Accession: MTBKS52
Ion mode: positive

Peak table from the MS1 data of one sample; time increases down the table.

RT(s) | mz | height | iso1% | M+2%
432 | 497.146 | 2.6e1 | - | -
432 | 387.159 | 2.0e1 | - | -
432 | 158.006 | 1.4e1 | - | -
432 | 498.142 | 8.1e0 | - | -
432 | 115.967 | 1.9e1 | - | -
433 | 385.152 | 2.6e1 | - | -
433 | 159.970 | 1.7e1 | - | -
433 | 102.014 | 8.0e0 | - | -
433 | 102.089 | 7.1e0 | - | -
434 | 258.886 | 9.1e0 | - | -
435 | 111.984 | 2.2e1 | - | -
435 | 659.135 | 2.6e1 | - | -
435 | 171.996 | 1.9e1 | - | -
435 | 112.964 | 1.2e1 | - | -
435 | 112.516 | 6.1e0 | - | -
436 | 110.020 | 2.8e1 | - | -
436 | 126.963 | 6.1e0 | - | -
437 | 201.007 | 1.4e1 | - | -
437 | 114.970 | 1.2e1 | - | -
439 | 158.009 | 1.7e1 | - | -
439 | 149.952 | 7.1e0 | - | -
439 | 165.988 | 6.1e0 | - | -
440 | 102.019 | 8.7e0 | - | -
440 | 126.951 | 7.6e0 | - | -
440 | 129.955 | 6.1e0 | - | -
441 | 112.514 | 5.1e0 | - | -
442 | 236.944 | 1.0e1 | - | -
442 | 241.893 | 1.9e1 | - | -
443 | 111.516 | 1.2e1 | - | -
443 | 114.968 | 1.0e1 | - | -
443 | 100.009 | 8.1e0 | - | -
443 | 303.880 | 6.0e0 | - | -
443 | 112.962 | 1.8e1 | - | -
444 | 109.027 | 6.1e0 | - | -
446 | 473.145 | 1.2e1 | - | -
446 | 115.969 | 2.4e1 | - | -
446 | 139.989 | 2.1e1 | - | -
446 | 111.522 | 1.4e1 | - | -
446 | 303.886 | 1.3e1 | - | -
446 | 131.974 | 6.1e0 | - | -
447 | 1461.665 | 1.1e1 | - | -
447 | 110.021 | 2.7e1 | - | -
447 | 111.982 | 1.5e1 | - | -
448 | 117.934 | 9.1e0 | - | -
448 | 110.522 | 4.1e0 | - | -
448 | 283.064 | 2.7e1 | - | -
448 | 100.510 | 2.2e1 | - | -
448 | 112.950 | 9.1e0 | - | -
449 | 147.116 | 4.4e1 | - | -
449 | 285.062 | 2.3e1 | - | -
449 | 211.132 | 1.7e1 | - | -
449 | 114.977 | 1.4e1 | - | -
449 | 238.066 | 3.3e1 | - | -
449 | 156.966 | 1.0e1 | - | -
449 | 123.115 | 7.3e0 | - | -
449 | 527.161 | 4.1e0 | - | -
450 | 117.938 | 9.1e0 | - | -
450 | 1464.271 | 6.1e0 | - | -
450 | 112.963 | 1.8e1 | - | -
452 | 201.007 | 1.2e1 | - | -
452 | 467.277 | 6.1e0 | - | -
453 | 159.119 | 3.3e1 | - | -
453 | 389.171 | 2.4e1 | - | -
453 | 125.098 | 6.4e0 | - | -
453 | 193.132 | 6.1e0 | - | -
453 | 719.418 | 4.6e1 | - | -
453 | 267.070 | 3.5e1 | - | -
453 | 145.938 | 1.4e1 | - | -
453 | 325.101 | 9.1e0 | - | -
454 | 177.132 | 3.5e1 | - | -
454 | 323.087 | 3.4e1 | - | -
454 | 133.103 | 2.3e1 | - | -
454 | 683.461 | 2.3e1 | - | -
454 | 348.280 | 2.2e1 | - | -
454 | 135.120 | 2.0e1 | - | -
454 | 151.115 | 1.3e1 | - | -
454 | 211.138 | 1.2e1 | - | -
454 | 376.301 | 1.2e1 | - | -
454 | 107.088 | 1.2e1 | - | -
454 | 613.305 | 4.5e1 | - | -
454 | 213.150 | 4.2e1 | - | -
454 | 362.290 | 2.9e1 | - | -
454 | 699.434 | 1.3e1 | - | -
454 | 489.356 | 1.1e1 | - | -
454 | 363.299 | 1.1e1 | - | -
454 | 996.456 | 8.1e0 | - | -
454 | 355.226 | 8.1e0 | - | -
455 | 147.119 | 2.5e1 | - | -
455 | 160.122 | 8.1e0 | - | -
455 | 308.098 | 2.3e1 | - | -
455 | 111.520 | 1.5e1 | - | -
455 | 251.068 | 1.2e1 | - | -
455 | 324.095 | 1.2e1 | - | -
455 | 626.453 | 6.1e0 | - | -
456 | 169.977 | 1.5e1 | - | -
459 | 310.100 | 2.0e1 | - | -
459 | 426.172 | 1.5e1 | - | -
459 | 348.263 | 1.2e1 | - | -
459 | 257.219 | 3.4e0 | - | -
460 | 137.135 | 3.0e1 | - | -
